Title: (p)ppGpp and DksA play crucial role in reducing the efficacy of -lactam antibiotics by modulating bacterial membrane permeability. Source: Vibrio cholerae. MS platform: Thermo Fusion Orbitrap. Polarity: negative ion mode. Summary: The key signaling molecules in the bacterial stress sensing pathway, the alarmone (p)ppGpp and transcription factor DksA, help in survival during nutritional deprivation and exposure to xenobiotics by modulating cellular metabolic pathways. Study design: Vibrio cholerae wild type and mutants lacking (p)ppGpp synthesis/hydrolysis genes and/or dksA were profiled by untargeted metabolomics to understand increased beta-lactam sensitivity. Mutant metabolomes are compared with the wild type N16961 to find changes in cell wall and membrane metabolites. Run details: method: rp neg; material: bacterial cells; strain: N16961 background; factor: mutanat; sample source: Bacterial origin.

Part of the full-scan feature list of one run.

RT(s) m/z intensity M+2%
623 492.235 2.5e4 -
623 299.259 1.7e4 -
623 321.153 1.2e4 -
625 382.131 1.9e4 -
625 355.112 1.3e4 -
625 298.522 1.3e4 -
625 295.794 1.2e4 -
625 456.991 4.7e3 -
627 433.128 3.0e4 -
627 297.093 1.2e4 -
627 986.654 1.2e4 -
627 616.985 5.9e3 -
629 676.493 2.7e4 -
629 333.018 7.8e3 -
629 173.082 7.1e3 -
629 178.994 6.3e3 -
629 186.999 5.9e3 -
629 205.009 5.8e3 -
629 159.066 5.7e3 -
629 497.024 5.7e3 -
629 531.026 5.2e3 -
629 255.006 5.0e3 -
631 678.472 1.4e4 -
631 267.197 1.1e4 -
631 141.056 1.1e4 -
631 762.462 7.7e3 -
631 814.435 6.3e3 -
631 325.009 5.9e3 -
631 399.009 5.3e3 -
631 680.998 5.1e3 -
632 511.304 2.8e4 -
632 295.228 2.0e4 -
632 586.238 1.9e4 -
632 313.239 1.8e4 -
632 735.482 1.2e4 -
632 672.470 6.5e3 -
632 229.108 6.4e3 -
632 133.008 6.3e3 -
632 361.010 6.3e3 -
632 420.992 6.0e3 -
632 266.990 5.2e3 -
634 784.512 3.0e4 -
634 659.466 2.8e4 -
634 702.472 2.4e4 -
634 660.461 1.4e4 -
634 746.452 1.1e4 -
634 677.497 1.0e4 -
634 340.984 8.7e3 -
634 447.008 8.6e3 -
634 301.012 7.0e3 -
634 545.005 6.6e3 -
634 387.115 6.4e3 -
634 705.472 5.7e3 -
634 397.011 5.7e3 -
634 495.008 5.3e3 -
636 824.468 2.0e4 -
636 712.493 7.9e3 -
636 432.992 7.0e3 -
636 348.993 6.3e3 -
636 411.007 6.0e3 -
638 82.972 3.5e4 -
638 377.162 2.2e4 -
638 251.093 1.4e4 -
638 429.017 7.5e3 -
638 312.992 6.7e3 -
638 388.985 6.4e3 -
638 471.008 5.8e3 -
638 257.006 5.6e3 -
638 394.995 5.4e3 -
638 503.015 5.1e3 -
639 470.198 3.0e4 -
639 383.190 2.7e4 -
639 762.439 1.8e4 -
639 155.010 1.3e4 -
639 165.019 9.5e3 -
639 598.517 8.5e3 -
639 232.932 7.7e3 -
639 395.263 7.0e3 -
639 415.021 6.7e3 -
639 137.035 6.4e3 -
639 577.031 6.3e3 -
639 493.012 5.8e3 -
639 267.010 5.5e3 -
639 133.014 4.8e3 -
641 404.161 1.2e4 -
641 400.986 4.7e3 -
643 311.099 2.9e4 -
643 309.713 2.3e4 -
643 312.635 2.3e4 -
643 396.146 1.5e4 -
643 299.161 1.4e4 -
643 369.127 1.1e4 -
643 311.492 8.3e3 -
643 153.868 7.7e3 -
645 447.144 2.5e4 -
645 183.012 2.3e4 -
645 477.343 1.4e4 -
645 77.917 1.2e4 -
647 311.110 1.4e4 -
647 645.327 1.2e4 -
647 310.848 8.5e3 -
647 431.558 6.7e3 -
648 311.232 2.5e4 -
648 309.718 1.7e4 -
648 312.629 1.4e4 -
648 648.461 7.4e3 -
648 335.169 5.6e3 -
648 111.271 5.5e3 -
650 299.260 2.4e4 -
650 974.653 1.3e4 -
650 321.211 8.2e3 -
650 998.654 7.8e3 -
652 751.488 2.1e4 -
652 92.996 6.8e3 -
652 317.007 5.2e3 -
652 487.000 4.9e3 -
652 818.451 4.7e3 -
652 274.993 4.1e3 -
654 407.221 2.9e4 -
654 218.989 1.3e4 -
654 389.210 1.1e4 -
654 327.164 9.2e3 -
654 468.992 6.7e3 -
654 158.082 6.6e3 -
654 822.452 6.3e3 -
654 663.009 5.6e3 -
654 92.008 5.5e3 -
654 482.989 5.0e3 -
654 788.418 5.0e3 -
654 483.045 4.7e3 -
655 643.434 1.4e4 -
655 464.278 1.2e4 -
655 437.283 7.2e3 -
655 672.470 6.3e3 -
655 497.005 6.1e3 -
655 533.042 5.7e3 -
655 325.009 5.7e3 -
655 236.979 5.4e3 -
655 579.027 5.1e3 -
655 235.000 4.9e3 -
655 404.980 4.6e3 -
655 577.031 4.4e3 -
657 283.001 1.1e4 -
657 581.023 9.1e3 -
657 437.004 7.3e3 -
657 90.995 6.9e3 -
657 497.024 6.7e3 -
657 561.017 5.8e3 -
657 257.002 5.7e3 -
657 495.028 5.6e3 -
657 381.019 5.6e3 -
657 445.011 5.5e3 -
657 433.048 5.4e3 -
657 387.115 5.3e3 -
657 512.999 5.0e3 -
657 138.019 4.2e3 -
657 615.045 4.2e3 -
657 161.045 4.2e3 -
659 700.492 1.1e4 -
659 660.471 1.1e4 -
659 91.014 9.0e3 -
659 315.007 8.6e3 -
659 513.018 7.5e3 -
659 399.026 7.1e3 -
659 396.992 6.1e3 -
659 112.999 6.1e3 -
659 144.066 6.0e3 -
659 563.015 5.9e3 -
659 747.455 5.8e3 -
659 529.011 5.5e3 -
659 397.011 5.0e3 -
659 371.015 5.0e3 -
659 133.014 4.6e3 -
659 428.997 4.5e3 -
661 725.472 1.5e4 -
661 798.452 1.0e4 -
661 289.008 8.4e3 -
661 269.002 7.0e3 -
661 545.025 7.0e3 -
661 392.998 5.6e3 -
661 463.022 5.3e3 -
661 488.998 5.3e3 -
662 321.221 2.1e4 -
662 361.167 1.9e4 -
662 800.456 5.8e3 -
662 178.994 4.9e3 -
662 545.004 4.8e3 -
662 583.002 4.2e3 -
664 529.305 1.4e4 -
664 369.301 5.2e3 -
666 393.278 2.0e4 -
666 683.493 1.8e4 -
666 325.239 1.3e4 -
666 136.892 1.3e4 -
668 988.669 1.6e4 -
668 81.421 7.7e3 -
668 135.895 6.0e3 -
668 410.236 5.5e3 -
670 325.252 3.4e4 -
670 325.130 2.1e4 -
